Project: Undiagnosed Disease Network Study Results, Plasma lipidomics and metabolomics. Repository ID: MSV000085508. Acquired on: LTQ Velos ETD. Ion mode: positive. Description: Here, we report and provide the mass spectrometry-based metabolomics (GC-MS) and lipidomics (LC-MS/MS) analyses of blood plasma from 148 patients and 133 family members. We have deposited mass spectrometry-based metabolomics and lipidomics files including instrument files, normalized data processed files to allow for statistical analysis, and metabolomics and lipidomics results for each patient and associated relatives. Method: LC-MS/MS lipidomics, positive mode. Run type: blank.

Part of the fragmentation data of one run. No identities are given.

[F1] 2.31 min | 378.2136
96.9958: 40;
99.1223: 67;
101.1214: 29;
108.8635: 17;
111.1466: 28;
113.0820: 30;
115.0144: 55;
123.1254: 28;
141.1093: 28;
156.9764: 67;
171.0965: 15;
248.1290: 29;
301.1681: 16;
315.2789: 20;
318.1623: 20;
343.1139: 36;
360.1237: 97;
361.1778: 100

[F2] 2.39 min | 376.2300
97.0893: 12;
99.0319: 38;
109.0202: 5;
111.1340: 8;
113.0983: 11;
115.0447: 8;
123.0979: 6;
141.1470: 6;
157.0478: 53;
169.0408: 10;
246.1228: 6;
313.2588: 8;
316.1258: 5;
331.2620: 9;
341.1008: 46;
357.2393: 5;
358.3351: 22;
359.2006: 100

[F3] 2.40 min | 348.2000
97.1336: 11;
99.1359: 8;
101.1153: 6;
113.0930: 12;
115.0341: 8;
123.1351: 8;
155.1601: 5;
157.1412: 10;
169.1877: 9;
185.1356: 5;
225.1145: 5;
285.1322: 10;
290.2929: 5;
302.1570: 5;
303.2592: 6;
313.2541: 35;
330.1606: 52;
331.1467: 100

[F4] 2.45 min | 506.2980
111.1418: 17;
113.0782: 13;
115.0810: 14;
123.1510: 24;
125.0130: 12;
141.0352: 13;
157.0506: 32;
169.0735: 17;
376.2663: 33;
431.3531: 11;
439.1811: 13;
443.3679: 18;
455.2764: 17;
461.4008: 11;
471.1530: 63;
487.4590: 39;
488.4235: 70;
489.2515: 100

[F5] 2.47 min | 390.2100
97.1139: 7;
99.1183: 8;
109.1398: 4;
111.1381: 5;
113.1534: 4;
115.0411: 5;
157.1032: 7;
169.0630: 8;
185.1543: 4;
227.2557: 3;
313.3107: 6;
315.2232: 5;
327.2328: 4;
345.3021: 4;
355.1389: 18;
371.3009: 7;
372.3448: 21;
373.2311: 100

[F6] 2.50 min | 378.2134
97.0859: 51;
99.1105: 57;
101.0986: 35;
111.0610: 30;
113.0788: 37;
115.1262: 47;
123.1173: 20;
131.0273: 16;
141.1841: 40;
157.0315: 44;
171.1266: 15;
231.0351: 15;
248.2333: 43;
311.1534: 18;
342.3450: 15;
343.3104: 17;
360.2886: 64;
361.1725: 100

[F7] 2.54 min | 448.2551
97.1180: 17;
99.0472: 21;
109.0634: 13;
111.0304: 9;
113.0324: 15;
115.0333: 19;
123.0535: 17;
125.0984: 10;
141.0871: 12;
157.0231: 17;
169.0616: 32;
187.0864: 12;
204.1457: 11;
318.1771: 46;
388.2488: 9;
413.1756: 24;
430.4590: 34;
431.2281: 100

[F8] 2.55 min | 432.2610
97.1129: 3;
99.0291: 5;
111.1474: 4;
113.0736: 5;
123.0679: 4;
127.0852: 3;
157.0857: 4;
171.1799: 3;
302.2267: 5;
312.3395: 3;
355.0922: 4;
369.3277: 3;
381.2757: 4;
387.2692: 3;
397.1408: 12;
414.4174: 8;
415.2200: 100;
415.8629: 3

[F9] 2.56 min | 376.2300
97.0626: 12;
99.0779: 42;
109.0882: 5;
113.1055: 11;
115.0931: 6;
123.1103: 7;
125.0768: 5;
141.0851: 8;
157.0568: 55;
169.1807: 6;
171.0900: 5;
246.2161: 4;
299.2476: 10;
316.1564: 8;
317.0963: 11;
341.1101: 41;
358.4211: 23;
359.1956: 100

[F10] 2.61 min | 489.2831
331.0703: 13;
341.2004: 9;
359.2797: 18;
375.3497: 9;
389.2805: 13;
391.1131: 9;
401.2732: 15;
407.0653: 15;
426.2821: 10;
429.0947: 37;
431.1061: 15;
443.2185: 9;
445.2228: 16;
453.4866: 8;
454.4011: 12;
471.2334: 100;
472.3329: 61;
480.7681: 60

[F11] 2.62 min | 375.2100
189.1159: 5;
255.1402: 6;
261.1360: 5;
275.2253: 6;
287.1734: 5;
293.0893: 6;
301.2117: 5;
303.2396: 5;
315.1071: 25;
317.2988: 8;
329.3035: 18;
331.1292: 20;
333.1824: 12;
339.2705: 5;
340.1853: 8;
347.2708: 6;
357.2156: 100;
358.2090: 41

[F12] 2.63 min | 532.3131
343.2832: 18;
403.3154: 38;
419.2585: 14;
433.2299: 22;
435.1841: 13;
445.3487: 25;
451.2243: 14;
456.2442: 13;
459.3585: 17;
473.2387: 51;
475.2100: 16;
489.2635: 14;
497.3070: 14;
498.3045: 20;
515.3234: 100;
516.2946: 65;
521.7216: 20;
524.8177: 73

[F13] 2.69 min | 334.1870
97.1183: 27;
99.1308: 20;
101.1352: 19;
109.1264: 11;
111.0474: 13;
113.0845: 21;
115.1462: 23;
123.0663: 12;
149.1148: 12;
157.1404: 15;
167.1367: 18;
169.1235: 19;
171.1045: 23;
215.2065: 28;
299.3151: 10;
316.1023: 49;
317.1296: 100;
334.1855: 40

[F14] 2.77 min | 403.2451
191.2244: 9;
199.1743: 9;
255.1470: 15;
271.2014: 20;
283.2914: 35;
305.1161: 9;
315.3299: 17;
321.1219: 12;
329.2940: 30;
340.4067: 10;
343.0620: 26;
345.0188: 20;
357.2582: 16;
358.2896: 16;
359.1886: 21;
368.2341: 18;
385.2943: 100;
386.2495: 69

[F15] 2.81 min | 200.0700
124.0967: 4;
140.0231: 100;
144.1819: 3;
154.1299: 10;
158.0415: 15;
158.9533: 68;
170.0828: 3;
171.9301: 5;
176.9973: 2;
182.0262: 72;
183.1386: 18

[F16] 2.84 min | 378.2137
97.0954: 38;
99.0421: 73;
111.1067: 21;
113.1209: 40;
115.0749: 54;
123.1633: 24;
137.1141: 18;
139.1000: 16;
141.0857: 31;
155.1400: 12;
156.9884: 51;
248.2323: 40;
290.2424: 15;
318.1737: 14;
343.2243: 32;
359.2304: 16;
360.2404: 79;
361.1772: 100

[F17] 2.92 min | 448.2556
97.0815: 10;
99.0464: 14;
109.0787: 13;
111.0971: 8;
113.0897: 11;
115.0642: 11;
123.1002: 9;
157.1646: 14;
169.1526: 24;
204.1136: 8;
318.2607: 27;
371.3327: 11;
385.2556: 17;
388.2650: 8;
403.3629: 16;
413.2108: 32;
430.3383: 26;
431.2427: 100

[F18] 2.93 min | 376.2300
97.0943: 11;
99.0759: 33;
101.0989: 5;
109.1313: 6;
113.0849: 9;
115.1022: 6;
127.1263: 5;
141.0892: 5;
157.0629: 59;
169.0870: 9;
246.1902: 6;
299.2646: 6;
301.2475: 6;
313.1985: 12;
331.2234: 10;
341.1720: 48;
358.4183: 24;
359.2195: 100

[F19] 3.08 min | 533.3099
345.1634: 14;
403.1505: 51;
429.2515: 17;
433.2819: 14;
435.0802: 23;
445.2821: 29;
456.2705: 14;
457.2056: 18;
459.2978: 17;
473.2541: 42;
475.3251: 22;
487.3887: 14;
497.3153: 18;
498.3293: 55;
514.5662: 18;
515.3823: 100;
516.3333: 64;
524.8156: 77

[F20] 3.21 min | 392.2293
97.1096: 20;
99.0353: 28;
111.0688: 12;
113.0523: 32;
115.0430: 11;
127.0621: 11;
141.1252: 11;
149.0854: 16;
157.0652: 30;
169.0335: 12;
262.1129: 13;
329.1452: 14;
332.2425: 11;
341.2603: 14;
357.1147: 43;
374.2943: 58;
375.2044: 100;
392.2282: 25

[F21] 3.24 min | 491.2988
110.9999: 16;
113.0560: 12;
123.1178: 21;
125.0848: 9;
137.1359: 9;
139.1565: 9;
141.0577: 9;
156.9065: 16;
319.1851: 11;
362.1795: 37;
415.2159: 17;
429.2025: 13;
432.2700: 32;
457.2191: 33;
473.3297: 14;
474.4391: 98;
475.3282: 94;
491.2991: 100

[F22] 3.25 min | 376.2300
97.0107: 11;
99.0496: 39;
111.0494: 6;
113.1176: 10;
115.0905: 7;
123.0391: 6;
141.1479: 6;
157.0815: 48;
169.0837: 9;
299.1867: 9;
301.1277: 5;
313.2168: 8;
316.2854: 5;
331.1757: 11;
341.0861: 45;
357.1718: 5;
358.3734: 24;
359.1847: 100

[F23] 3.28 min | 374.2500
97.0677: 3;
99.0897: 3;
113.0059: 10;
123.1557: 4;
125.1100: 2;
146.0869: 44;
155.1307: 2;
157.1767: 2;
169.1004: 8;
171.1368: 3;
297.1816: 12;
299.1762: 3;
311.2816: 13;
314.2917: 2;
329.2411: 11;
339.0678: 22;
356.4157: 15;
357.2107: 100

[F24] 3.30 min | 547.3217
303.0495: 11;
361.1814: 18;
415.2150: 13;
417.2548: 56;
427.2775: 13;
445.2833: 11;
449.0713: 15;
459.2487: 26;
470.3994: 15;
485.3575: 17;
487.2859: 31;
489.2837: 19;
503.3820: 28;
511.4160: 12;
512.3159: 49;
528.6790: 55;
529.4443: 100;
530.3575: 79

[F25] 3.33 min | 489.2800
359.2096: 14;
369.1872: 16;
375.3129: 8;
389.2355: 9;
391.1364: 12;
401.3253: 13;
412.3078: 14;
413.2561: 8;
429.2171: 22;
431.3842: 12;
443.2522: 9;
444.2731: 7;
445.1992: 11;
453.1385: 15;
454.3262: 20;
471.1855: 100;
472.2472: 71;
480.8228: 62

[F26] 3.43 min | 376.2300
97.0501: 10;
98.9852: 38;
109.0425: 5;
113.0874: 10;
115.0901: 6;
123.1402: 7;
141.1333: 6;
157.0107: 52;
169.1147: 8;
246.2357: 6;
299.1372: 8;
313.2750: 7;
316.3936: 5;
331.2003: 8;
341.2143: 39;
357.2507: 5;
358.3662: 25;
359.1698: 100

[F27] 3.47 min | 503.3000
253.1756: 9;
259.1398: 10;
373.3645: 19;
403.2211: 10;
405.0725: 17;
415.2014: 16;
429.2874: 9;
439.2950: 13;
440.3846: 11;
443.1049: 16;
445.3271: 23;
457.4659: 14;
458.3598: 9;
459.4177: 12;
467.3613: 12;
468.2814: 19;
485.2007: 100;
486.2490: 72

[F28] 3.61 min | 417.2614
97.0235: 5;
99.0462: 11;
111.1034: 4;
115.1147: 4;
123.1542: 8;
125.0768: 5;
153.1176: 4;
157.0439: 8;
169.0982: 5;
341.2548: 17;
343.1923: 4;
355.2101: 13;
358.2021: 6;
367.2346: 4;
373.2244: 15;
383.1847: 29;
400.2812: 14;
401.1980: 100

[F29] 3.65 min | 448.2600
97.1288: 15;
99.0718: 16;
109.0830: 12;
111.0911: 8;
115.0554: 15;
123.0745: 14;
141.1577: 10;
157.0552: 16;
169.1029: 23;
204.1363: 9;
318.2433: 32;
371.2266: 13;
381.2738: 9;
385.1797: 15;
403.3049: 13;
413.2318: 26;
430.4571: 26;
431.2635: 100

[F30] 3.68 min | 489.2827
123.1277: 11;
283.2195: 10;
357.2565: 10;
359.1708: 20;
369.2343: 9;
391.1756: 12;
401.3393: 19;
429.3373: 20;
431.2617: 23;
443.2971: 10;
444.3130: 11;
445.2743: 16;
453.4615: 16;
454.3569: 21;
470.4382: 10;
471.2937: 100;
472.2757: 98;
480.8123: 54

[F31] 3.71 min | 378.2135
97.0501: 45;
99.0996: 70;
101.1201: 20;
111.1134: 14;
113.0203: 47;
115.1437: 40;
123.0835: 22;
125.0752: 14;
137.1649: 11;
141.1328: 21;
157.1155: 44;
159.1869: 11;
248.1936: 35;
315.3094: 12;
318.2324: 18;
343.2258: 30;
360.0941: 81;
361.1801: 100

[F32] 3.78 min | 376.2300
97.0583: 9;
99.0260: 37;
109.1372: 6;
111.0646: 7;
113.0398: 6;
115.0575: 8;
123.0758: 6;
141.0856: 7;
157.0095: 51;
169.1770: 11;
171.1626: 5;
246.2428: 7;
299.1226: 10;
313.1456: 7;
331.2031: 10;
341.1584: 41;
358.3393: 22;
359.1506: 100

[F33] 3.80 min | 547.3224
285.2430: 16;
357.2972: 12;
403.3479: 11;
417.3526: 51;
427.2136: 13;
449.1782: 26;
459.2022: 28;
473.4057: 14;
484.2339: 12;
487.2616: 40;
489.2902: 24;
496.3673: 12;
511.4554: 14;
512.4315: 33;
528.7809: 58;
529.5037: 100;
530.3420: 81;
536.4156: 12

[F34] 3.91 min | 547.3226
289.1309: 7;
359.2218: 9;
416.7030: 9;
417.3616: 33;
427.2457: 10;
443.4065: 8;
447.3437: 8;
449.0790: 10;
459.4095: 12;
470.5035: 12;
487.2931: 21;
489.3377: 18;
501.4316: 8;
503.2558: 11;
511.1771: 12;
512.3157: 29;
529.1808: 100;
530.2863: 64

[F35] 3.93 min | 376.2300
97.0855: 13;
99.0874: 38;
111.1368: 7;
113.1291: 12;
115.1401: 8;
123.1518: 8;
125.1299: 5;
141.0803: 6;
157.1535: 44;
169.1741: 9;
171.2193: 4;
299.3005: 9;
313.1271: 9;
316.3530: 5;
331.2567: 7;
341.1467: 46;
358.2790: 21;
359.2222: 100

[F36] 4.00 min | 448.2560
97.0977: 11;
99.0466: 13;
109.0908: 9;
113.0648: 11;
115.0871: 16;
123.1522: 13;
127.1344: 8;
157.0734: 15;
169.1913: 23;
204.1691: 9;
243.2126: 7;
318.2257: 31;
371.2251: 15;
385.3137: 10;
403.2572: 13;
413.2577: 31;
430.3447: 24;
431.2585: 100

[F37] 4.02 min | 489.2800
123.0355: 11;
357.2437: 10;
359.2679: 18;
369.1946: 12;
391.2096: 12;
401.1386: 28;
415.2525: 17;
426.2921: 10;
429.1923: 37;
431.3707: 24;
443.4211: 20;
445.3672: 14;
453.5113: 19;
454.2698: 27;
470.4920: 12;
471.3548: 100;
472.2610: 100;
480.8679: 69

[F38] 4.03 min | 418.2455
97.1302: 6;
99.1126: 11;
111.0664: 6;
113.1312: 6;
123.0565: 7;
139.1212: 5;
157.0830: 11;
169.1924: 6;
288.2092: 5;
341.1291: 17;
355.2956: 8;
358.2003: 7;
367.2951: 4;
373.2163: 11;
383.0797: 30;
399.2535: 6;
400.3834: 20;
401.2807: 100

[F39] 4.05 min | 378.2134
95.0199: 17;
97.0246: 54;
99.0547: 64;
100.9988: 30;
113.1017: 39;
115.1270: 34;
123.0889: 24;
141.1023: 19;
157.0439: 63;
203.0199: 12;
247.2325: 10;
248.1976: 20;
256.8337: 12;
315.3363: 15;
318.2062: 23;
343.1633: 26;
360.2807: 74;
361.1263: 100

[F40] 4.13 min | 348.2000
99.0522: 7;
113.1285: 8;
123.1260: 6;
127.1494: 4;
157.0596: 7;
169.1343: 10;
185.2086: 5;
229.2019: 4;
243.2214: 4;
271.2281: 4;
289.1127: 3;
290.1194: 5;
297.2664: 4;
312.1875: 5;
313.1475: 26;
329.2563: 3;
330.2403: 40;
331.1341: 100

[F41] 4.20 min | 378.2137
95.1186: 20;
97.0824: 54;
99.0732: 88;
101.1160: 49;
113.1402: 41;
115.0367: 50;
123.0863: 55;
125.0993: 15;
141.0700: 32;
142.0850: 14;
157.0968: 66;
164.9881: 13;
220.1994: 13;
248.1442: 57;
343.2195: 35;
359.3537: 27;
360.2843: 92;
361.2789: 100

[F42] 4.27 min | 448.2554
97.0602: 10;
99.0597: 12;
109.0600: 12;
113.1164: 9;
115.0519: 15;
123.0426: 12;
141.0486: 11;
157.0702: 13;
169.0859: 23;
204.2175: 9;
318.2036: 33;
371.1912: 12;
397.1912: 8;
403.2845: 8;
413.2405: 33;
429.5147: 9;
430.4348: 26;
431.2552: 100

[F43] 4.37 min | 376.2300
97.1230: 10;
99.0340: 34;
111.0377: 6;
113.0850: 9;
115.1394: 5;
123.1020: 6;
141.0831: 7;
157.1141: 56;
169.0481: 8;
183.0609: 4;
299.1805: 8;
301.1631: 5;
313.1505: 4;
316.2694: 6;
331.2871: 6;
341.1059: 42;
358.1697: 20;
359.1305: 100

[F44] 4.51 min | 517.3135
255.1662: 26;
269.1598: 20;
311.2309: 12;
327.1236: 16;
387.1617: 19;
403.2443: 11;
419.1124: 26;
429.2690: 20;
441.3425: 20;
443.2192: 12;
457.2274: 27;
459.1847: 17;
473.1504: 16;
481.3089: 15;
482.1737: 30;
499.2629: 100;
500.3328: 85;
508.9277: 11

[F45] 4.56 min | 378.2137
99.0591: 71;
101.1304: 30;
111.0744: 36;
113.0776: 45;
115.1001: 41;
123.1556: 47;
125.1295: 16;
139.0789: 15;
141.1045: 43;
157.0496: 62;
191.2058: 13;
203.1774: 13;
248.0739: 49;
318.1534: 20;
343.2181: 29;
360.2097: 90;
361.1823: 100;
378.2182: 51

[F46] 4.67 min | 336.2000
97.0594: 11;
99.1371: 16;
115.1036: 12;
123.1310: 11;
131.1342: 11;
157.1635: 7;
179.1375: 8;
222.1774: 7;
248.3007: 8;
276.2379: 15;
278.2372: 9;
285.0356: 7;
290.2520: 15;
292.2635: 8;
300.2074: 17;
301.2183: 12;
318.2356: 100;
319.1910: 41

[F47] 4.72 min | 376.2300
97.0909: 11;
99.0654: 39;
101.0653: 7;
109.0636: 5;
111.0541: 7;
113.1004: 11;
115.1055: 8;
123.0629: 5;
141.0790: 7;
157.0122: 54;
169.0686: 11;
299.1743: 10;
301.2007: 7;
313.0871: 5;
316.2056: 5;
341.1968: 34;
357.3669: 5;
359.2036: 100

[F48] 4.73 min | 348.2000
99.1080: 7;
109.1506: 5;
111.1459: 5;
113.0267: 15;
123.1000: 9;
127.1596: 6;
155.1334: 6;
157.1807: 5;
169.1501: 13;
185.0918: 6;
229.1847: 6;
273.1333: 5;
285.1827: 12;
303.2010: 5;
312.3329: 9;
313.1544: 39;
330.1377: 43;
331.1620: 100

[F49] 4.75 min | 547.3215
343.3417: 8;
373.3093: 8;
377.0378: 7;
417.3266: 37;
431.2155: 8;
447.4193: 9;
449.1628: 9;
459.2918: 13;
485.3602: 9;
487.1286: 30;
489.1967: 14;
501.4473: 10;
503.5340: 8;
511.5674: 12;
512.3508: 25;
528.5933: 28;
529.4407: 100;
530.3536: 64

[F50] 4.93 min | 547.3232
301.1432: 6;
361.1942: 6;
405.1495: 7;
417.2334: 31;
427.2844: 6;
449.1093: 9;
459.3516: 14;
485.3390: 10;
487.2390: 29;
489.2237: 14;
501.3809: 9;
503.3739: 9;
511.3440: 15;
512.2499: 28;
528.5340: 22;
529.3998: 100;
530.2897: 57;
547.3304: 82

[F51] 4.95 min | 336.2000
97.1356: 9;
99.0531: 9;
101.1269: 9;
111.1002: 11;
113.1082: 7;
115.0743: 11;
123.1358: 15;
131.0267: 9;
141.1658: 8;
248.2949: 9;
276.1490: 16;
278.2694: 11;
285.1173: 9;
290.2508: 9;
300.2307: 9;
301.1831: 13;
318.2386: 100;
319.2227: 56

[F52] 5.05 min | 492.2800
111.1388: 20;
113.0365: 16;
115.1520: 17;
123.0408: 27;
137.1500: 12;
139.0831: 13;
141.1268: 15;
157.1424: 18;
362.1396: 64;
415.1817: 14;
429.3699: 20;
432.2588: 34;
434.2119: 13;
457.3463: 47;
473.4082: 23;
474.3706: 100;
475.2387: 84;
477.3705: 11

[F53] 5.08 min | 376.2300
97.0439: 11;
99.0219: 36;
109.0804: 5;
111.0327: 8;
113.1196: 8;
115.0306: 5;
123.0177: 7;
125.0119: 5;
141.0982: 6;
157.0341: 50;
169.0463: 8;
299.0537: 9;
316.1976: 5;
331.1739: 6;
341.0630: 46;
357.2287: 6;
358.4031: 29;
359.1326: 100

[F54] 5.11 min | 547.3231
361.3376: 8;
417.1190: 38;
427.1893: 8;
433.3031: 10;
449.1406: 11;
459.3474: 15;
471.3633: 8;
473.3980: 8;
485.5259: 10;
487.2219: 24;
489.2825: 15;
501.3772: 12;
503.0992: 19;
511.4307: 11;
512.3468: 19;
528.6489: 30;
529.4612: 100;
530.3667: 66

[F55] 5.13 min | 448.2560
97.1362: 19;
99.0886: 15;
109.0917: 15;
111.1250: 11;
113.0762: 16;
115.1005: 14;
123.1021: 20;
141.1768: 14;
157.1735: 16;
169.0238: 25;
318.2119: 38;
371.2047: 12;
397.2293: 10;
403.2438: 31;
413.2393: 37;
429.4301: 13;
430.3490: 35;
431.2302: 100

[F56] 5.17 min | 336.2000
97.0824: 8;
111.1166: 6;
113.0873: 6;
115.1369: 14;
131.0778: 4;
164.2031: 4;
189.1168: 6;
204.1835: 4;
248.3111: 11;
276.1399: 14;
277.0325: 6;
278.2316: 10;
285.1317: 6;
290.2318: 10;
300.3474: 11;
301.1319: 13;
318.1778: 100;
319.1215: 41

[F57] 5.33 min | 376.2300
97.0996: 13;
99.0811: 35;
111.0857: 8;
113.0920: 9;
115.0422: 8;
123.0805: 7;
125.1054: 4;
141.1441: 6;
157.0988: 60;
169.1076: 7;
171.1392: 4;
246.2815: 5;
299.2434: 7;
301.1981: 5;
313.3261: 4;
316.1877: 8;
341.1352: 43;
359.2062: 100

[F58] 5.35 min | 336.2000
123.1103: 12;
131.1604: 8;
138.0765: 7;
157.1608: 6;
169.2019: 5;
181.1284: 7;
206.1798: 8;
222.1398: 9;
248.3138: 13;
261.3104: 6;
276.2676: 11;
278.3099: 10;
290.2679: 8;
292.2305: 9;
294.2621: 8;
301.2036: 18;
318.2400: 100;
319.1515: 63

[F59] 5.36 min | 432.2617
97.0376: 3;
99.0936: 6;
109.0777: 3;
111.1028: 4;
113.0786: 6;
123.1642: 5;
127.0295: 4;
157.1547: 4;
171.1231: 3;
302.2406: 5;
355.1713: 7;
369.1688: 5;
381.2650: 5;
387.2457: 4;
397.1749: 14;
413.3430: 3;
414.4568: 15;
415.2466: 100

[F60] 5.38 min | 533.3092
343.2217: 8;
345.2273: 8;
403.2520: 28;
433.3374: 8;
435.2503: 9;
445.3281: 11;
459.2685: 12;
470.4649: 8;
471.4117: 7;
473.1913: 28;
475.2619: 22;
487.3993: 7;
489.3645: 8;
497.4726: 12;
498.4043: 19;
515.3281: 100;
516.2700: 58;
524.9114: 34

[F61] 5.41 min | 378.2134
97.1191: 43;
99.0452: 75;
101.0909: 28;
111.1159: 36;
113.0222: 33;
115.0948: 56;
123.0748: 32;
141.1161: 29;
142.0686: 22;
157.0763: 55;
203.1037: 16;
231.1154: 20;
248.1092: 43;
318.2370: 38;
343.2307: 35;
359.4223: 16;
360.2639: 90;
361.1525: 100

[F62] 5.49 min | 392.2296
97.1273: 16;
99.0983: 27;
109.1269: 10;
113.0433: 26;
123.1231: 12;
149.1609: 11;
157.0548: 24;
169.1543: 10;
262.2535: 12;
280.1212: 10;
329.1993: 12;
332.2930: 14;
334.2828: 11;
356.4081: 11;
357.2829: 31;
373.2802: 17;
374.2941: 79;
375.1854: 100

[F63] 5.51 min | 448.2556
99.1010: 16;
109.1469: 16;
111.0966: 9;
113.0472: 9;
114.9980: 21;
123.1569: 15;
140.9603: 9;
157.0025: 18;
169.0432: 25;
204.1848: 12;
318.1964: 35;
371.1935: 13;
385.2985: 12;
403.2734: 30;
413.2838: 33;
429.3080: 9;
430.4139: 39;
431.2468: 100

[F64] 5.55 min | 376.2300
99.0263: 30;
109.0387: 4;
111.0508: 5;
113.1321: 7;
115.1190: 5;
123.1547: 6;
157.0430: 43;
169.1519: 6;
171.1685: 4;
246.1414: 5;
299.0871: 6;
301.2607: 4;
313.1593: 6;
316.2171: 5;
341.1865: 38;
357.2950: 8;
358.3695: 24;
359.1866: 100

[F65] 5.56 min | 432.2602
97.0835: 3;
99.0098: 5;
111.0243: 4;
113.0328: 7;
123.0714: 4;
125.1233: 3;
157.0243: 4;
171.1359: 4;
302.2988: 5;
355.1706: 5;
357.0891: 3;
369.2246: 4;
381.1902: 5;
387.2802: 3;
397.2870: 13;
413.4088: 4;
414.5028: 13;
415.2390: 100

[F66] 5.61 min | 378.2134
95.1048: 16;
97.1247: 46;
99.0519: 67;
101.0853: 25;
113.0667: 39;
115.0417: 49;
123.1010: 36;
137.0878: 19;
141.1384: 33;
157.1129: 54;
231.1949: 18;
248.1239: 38;
318.1336: 26;
342.1949: 18;
343.1795: 20;
359.3205: 33;
360.2548: 74;
361.1748: 100

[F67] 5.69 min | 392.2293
97.0604: 21;
99.1291: 29;
101.0463: 11;
111.0565: 13;
113.0311: 28;
115.0752: 16;
123.0302: 19;
149.0585: 13;
157.1071: 26;
171.2058: 14;
262.2062: 12;
280.2144: 11;
329.0597: 11;
332.2062: 14;
357.2365: 41;
373.3430: 27;
374.3497: 91;
375.1749: 100

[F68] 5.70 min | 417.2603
97.0559: 6;
99.0785: 10;
109.0633: 4;
111.1393: 6;
113.1246: 6;
123.1075: 5;
139.1004: 4;
157.0025: 13;
212.9333: 4;
288.2242: 4;
330.3932: 5;
341.2000: 10;
355.1956: 8;
358.2832: 7;
373.2534: 8;
383.0742: 28;
400.4279: 28;
401.2186: 100

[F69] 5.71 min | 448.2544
97.0827: 12;
99.0586: 12;
109.1250: 11;
113.0388: 17;
115.1404: 18;
123.0675: 16;
141.0803: 11;
157.0687: 17;
169.0868: 26;
204.1044: 11;
318.2009: 38;
371.1728: 14;
397.2007: 10;
403.2616: 34;
413.2592: 36;
429.2632: 14;
430.3916: 39;
431.2387: 100

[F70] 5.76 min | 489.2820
213.1508: 7;
255.1570: 7;
283.2323: 7;
359.2283: 12;
389.2553: 8;
401.3237: 21;
413.2870: 7;
427.4204: 13;
429.3581: 18;
431.1577: 21;
443.3174: 16;
445.3763: 10;
453.4306: 15;
454.3734: 19;
470.6655: 15;
471.3566: 100;
472.3413: 76;
480.7918: 38

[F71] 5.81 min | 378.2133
85.1049: 21;
99.0656: 84;
101.0253: 32;
111.1423: 42;
113.1107: 39;
115.0375: 49;
123.0976: 36;
141.0281: 48;
157.0955: 83;
171.1801: 15;
231.1231: 16;
248.2125: 49;
318.2515: 26;
332.3562: 22;
343.0716: 32;
359.2826: 20;
360.2964: 100;
361.2388: 99

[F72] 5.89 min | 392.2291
97.0625: 20;
99.0665: 29;
113.0428: 27;
127.0744: 8;
149.0613: 18;
157.1279: 22;
171.1469: 8;
262.1841: 11;
280.1812: 9;
329.2450: 9;
332.2436: 11;
341.2542: 10;
347.2440: 10;
356.0962: 9;
357.2428: 37;
373.3514: 23;
374.3189: 70;
375.1896: 100

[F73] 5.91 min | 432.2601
97.1297: 3;
99.0253: 4;
111.0969: 4;
113.0994: 5;
123.0815: 5;
127.0370: 3;
157.1082: 4;
169.1655: 3;
171.0789: 4;
302.1995: 4;
355.1457: 6;
369.2731: 3;
381.1904: 4;
387.2919: 4;
397.1737: 14;
413.4576: 3;
414.4370: 9;
415.2131: 100

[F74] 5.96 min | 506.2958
111.1144: 14;
115.0185: 13;
123.1252: 18;
141.1321: 12;
157.0765: 35;
169.0648: 18;
333.2649: 14;
376.2037: 41;
391.2794: 11;
417.3429: 12;
431.2667: 20;
443.1640: 18;
446.2917: 15;
455.2793: 13;
471.1435: 64;
487.3614: 49;
488.4759: 95;
489.2870: 100
